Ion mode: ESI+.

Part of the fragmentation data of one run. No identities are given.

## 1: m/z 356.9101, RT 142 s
strong (>30%): 90.9767 220.9350
medium (5-30%): 168.9199 288.9229
weak (<5%): 158.9660 249.8037

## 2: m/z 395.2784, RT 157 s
strong (>30%): 227.2014 395.2764
medium (5-30%): 90.9766 109.8587 134.0465 182.7901 228.2031 252.8097
weak (<5%): 57.0616 57.8898

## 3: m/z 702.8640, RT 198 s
strong (>30%): 90.9768 158.9646 226.9518
medium (5-30%): 105.9973 173.8514 362.9253 449.6886 630.2950 667.3004
weak (<5%): 122.0698

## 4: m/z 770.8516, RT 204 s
strong (>30%): 90.9768 158.9643 226.9516
medium (5-30%): 227.9588 362.9268 490.2220 499.1233 567.4609 738.7884 742.4066

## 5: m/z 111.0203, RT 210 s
strong (>30%): 69.0450 70.0655 88.0045 97.0096

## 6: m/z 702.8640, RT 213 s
strong (>30%): 90.9768 158.9642 226.9517
medium (5-30%): 226.9728 294.9396 362.9274
weak (<5%): 102.0326 246.0238 627.4363 668.5362

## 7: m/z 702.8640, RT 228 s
strong (>30%): 90.9768 158.9642 226.9517
medium (5-30%): 362.9273
weak (<5%): 50.0027 65.0570 166.9396 289.8355 300.7010 452.2958

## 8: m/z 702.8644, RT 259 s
strong (>30%): 90.9768 158.9645 226.9516
medium (5-30%): 153.9611 226.9308 258.7844 362.9277 523.2383
weak (<5%): 82.9549 146.1235

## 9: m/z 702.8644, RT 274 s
strong (>30%): 90.9768 158.9644 226.9520
medium (5-30%): 362.9254
weak (<5%): 75.0370 265.2664 312.0293 495.7491

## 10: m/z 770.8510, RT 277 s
strong (>30%): 90.9768 158.9646 226.9520
medium (5-30%): 78.9222 188.1691 362.9283 686.8652
weak (<5%): 63.0715

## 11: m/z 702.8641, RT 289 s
strong (>30%): 90.9768 158.9644 226.9520
medium (5-30%): 362.9272
weak (<5%): 200.7655 388.0157 518.4034

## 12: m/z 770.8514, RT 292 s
strong (>30%): 90.9768 158.9645 226.9523
medium (5-30%): 128.9709 362.9258 423.4433 700.6614

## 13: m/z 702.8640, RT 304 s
strong (>30%): 90.9767 158.9643 226.9520
medium (5-30%): 362.9269
weak (<5%): 61.0484 61.0736 91.8681 109.0247 550.6925

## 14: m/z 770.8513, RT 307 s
strong (>30%): 90.9767 158.9642 226.9518
medium (5-30%): 362.9263
weak (<5%): 83.9434 209.0103 286.7115 341.3054

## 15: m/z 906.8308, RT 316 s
strong (>30%): 90.9768 158.9645 226.9523
medium (5-30%): 52.9195 185.8495 245.8645 362.9259 496.3499

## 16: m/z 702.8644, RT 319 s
strong (>30%): 90.9768 158.9644 226.9519
medium (5-30%): 362.9263
weak (<5%): 77.9470 142.9913 282.8462 355.1744

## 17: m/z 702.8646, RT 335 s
strong (>30%): 90.9768 158.9643 226.9518
medium (5-30%): 362.9279
weak (<5%): 268.8439 508.7610 582.3634

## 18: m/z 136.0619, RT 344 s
strong (>30%): 136.0618
medium (5-30%): 135.0665 136.1124
weak (<5%): 135.0918 136.0212 136.0866

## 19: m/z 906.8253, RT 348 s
strong (>30%): 90.9767 158.9643 226.9518
medium (5-30%): 362.9262 430.9133
weak (<5%): 294.9380

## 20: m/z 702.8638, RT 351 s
strong (>30%): 90.9767 158.9642 226.9518
medium (5-30%): 184.0737 362.9271
weak (<5%): 227.9552 294.9378 430.9148

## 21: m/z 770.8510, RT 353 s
strong (>30%): 90.9767 158.9642 226.9517
medium (5-30%): 362.9265
weak (<5%): 294.9399 430.9149

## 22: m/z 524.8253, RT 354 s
strong (>30%): 184.8892 252.8763 320.8635
weak (<5%): 64.9778 90.9768 114.8702 261.8965 262.2040 388.8510 469.7109

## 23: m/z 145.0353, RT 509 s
strong (>30%): 84.9599 122.0194
medium (5-30%): 99.0442 102.9704 120.9810 121.9664
weak (<5%): 56.9654 71.0495 97.0078 127.0392

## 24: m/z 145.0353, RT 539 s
strong (>30%): 84.9599 122.0194
medium (5-30%): 97.0077 99.0442 102.9704 120.9810 121.9663
weak (<5%): 56.9653 71.0495 127.0390

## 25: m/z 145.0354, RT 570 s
strong (>30%): 84.9598 122.0193
medium (5-30%): 99.0441 102.9703 120.9809 121.9662
weak (<5%): 56.9653 71.0494 97.0077 127.0390
